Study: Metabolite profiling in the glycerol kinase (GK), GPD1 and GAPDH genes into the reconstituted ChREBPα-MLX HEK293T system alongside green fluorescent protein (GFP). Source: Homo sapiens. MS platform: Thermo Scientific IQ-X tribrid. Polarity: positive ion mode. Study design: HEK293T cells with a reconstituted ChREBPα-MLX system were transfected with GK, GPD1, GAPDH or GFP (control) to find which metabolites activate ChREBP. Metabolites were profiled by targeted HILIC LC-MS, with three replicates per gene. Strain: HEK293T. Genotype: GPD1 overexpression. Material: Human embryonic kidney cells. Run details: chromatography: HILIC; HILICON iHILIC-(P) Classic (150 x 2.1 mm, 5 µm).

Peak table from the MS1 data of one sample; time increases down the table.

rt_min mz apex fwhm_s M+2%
1.49 271.079 6.5e5 4 -
1.49 287.053 5.8e5 4 -
1.49 331.206 4.9e5 6 -
1.49 239.164 4.9e5 4 -
1.49 253.180 4.1e5 4 -
1.49 257.175 3.4e5 4 -
1.49 269.211 3.1e5 6 -
1.49 233.117 2.9e5 6 -
1.49 309.206 2.5e5 4 -
1.49 171.138 1.8e5 82 -
1.49 274.202 1.5e5 6 -
1.49 339.121 1.1e5 7 -
1.49 306.155 1.1e5 6 -
1.49 335.148 8.1e4 7 -
1.49 346.169 7.8e4 9 -
1.49 306.264 6.2e4 9 -
1.49 353.137 5.5e4 7 -
1.52 225.149 3.7e5 7 -
1.52 260.186 3.5e5 6 -
1.52 285.170 3.0e5 7 -
1.52 283.191 2.8e5 9 -
1.52 197.154 2.8e5 6 -
1.52 179.143 2.2e5 6 -
1.52 237.185 2.2e5 6 -
1.52 286.202 2.0e5 18 -
1.52 301.201 2.0e5 6 -
1.52 252.123 2.0e5 6 -
1.52 309.132 1.8e5 9 -
1.52 295.116 1.7e5 7 -
1.52 234.077 1.6e5 32 -
1.52 339.157 1.4e5 6 -
1.52 328.176 1.4e5 18 -
1.52 207.124 1.3e5 13 -
1.52 287.222 1.1e5 6 -
1.52 325.105 1.1e5 7 -
1.52 187.097 1.1e5 9 -
1.52 239.139 1.0e5 10 -
1.52 283.095 9.3e4 6 -
1.52 228.131 9.1e4 7 -
1.52 245.139 8.7e4 6 -
1.52 267.100 8.1e4 7 -
1.52 321.132 7.6e4 9 -
1.52 86.060 7.5e4 10 -
1.52 315.144 7.4e4 7 -
1.52 337.105 7.2e4 7 -
1.52 374.182 6.3e4 6 -
1.54 304.122 4.3e5 7 -
1.54 224.128 4.2e5 6 -
1.54 231.123 4.0e5 7 -
1.54 290.160 3.2e5 9 -
1.54 185.117 2.7e5 9 -
1.54 279.171 2.7e5 6 -
1.54 289.238 2.6e5 93 -
1.54 263.126 2.4e5 7 -
1.54 155.070 2.0e5 28 -
1.54 129.091 1.6e5 7 -
1.54 153.055 1.4e5 12 -
1.54 283.117 1.3e5 23 -
1.54 311.090 1.2e5 6 -
1.54 300.144 1.1e5 10 -
1.54 563.266 1.1e5 6 -
1.54 281.101 1.0e5 9 -
1.54 170.089 8.8e4 7 -
1.54 213.099 8.2e4 13 -
1.54 329.160 7.8e4 9 -
1.54 371.207 6.5e4 6 -
1.54 351.143 6.3e4 7 -
1.54 133.080 6.1e4 9 -
1.54 287.186 6.0e4 6 -
1.54 343.176 5.8e4 6 -
1.54 353.100 5.3e4 6 -
1.54 284.149 4.9e4 6 -
1.54 226.144 4.6e4 7 -
1.57 194.118 6.1e5 9 -
1.57 583.256 6.0e5 6 -
1.57 768.553 5.8e5 7 -
1.57 218.139 5.8e5 6 -
1.57 790.539 5.8e5 6 -
1.57 764.523 5.3e5 6 -
1.57 740.523 5.1e5 6 -
1.57 180.102 4.4e5 6 -
1.57 774.544 3.8e5 6 -
1.57 792.553 3.7e5 6 -
1.57 271.118 2.9e5 10 -
1.57 253.107 2.7e5 9 -
1.57 776.559 2.4e5 6 -
1.57 214.090 2.4e5 6 -
1.57 259.118 2.3e5 9 -
1.57 288.145 2.0e5 28 -
1.57 794.568 1.7e5 4 -
1.57 274.129 1.7e5 7 -
1.57 318.155 1.7e5 13 -
1.57 297.074 1.6e5 7 -
1.57 397.272 1.5e5 6 -
1.57 197.081 1.2e5 32 -
1.57 200.128 9.1e4 9 -
1.57 339.143 8.1e4 10 -
1.57 402.211 7.1e4 9 -
1.57 325.127 6.7e4 9 -
1.57 200.184 5.4e4 9 -
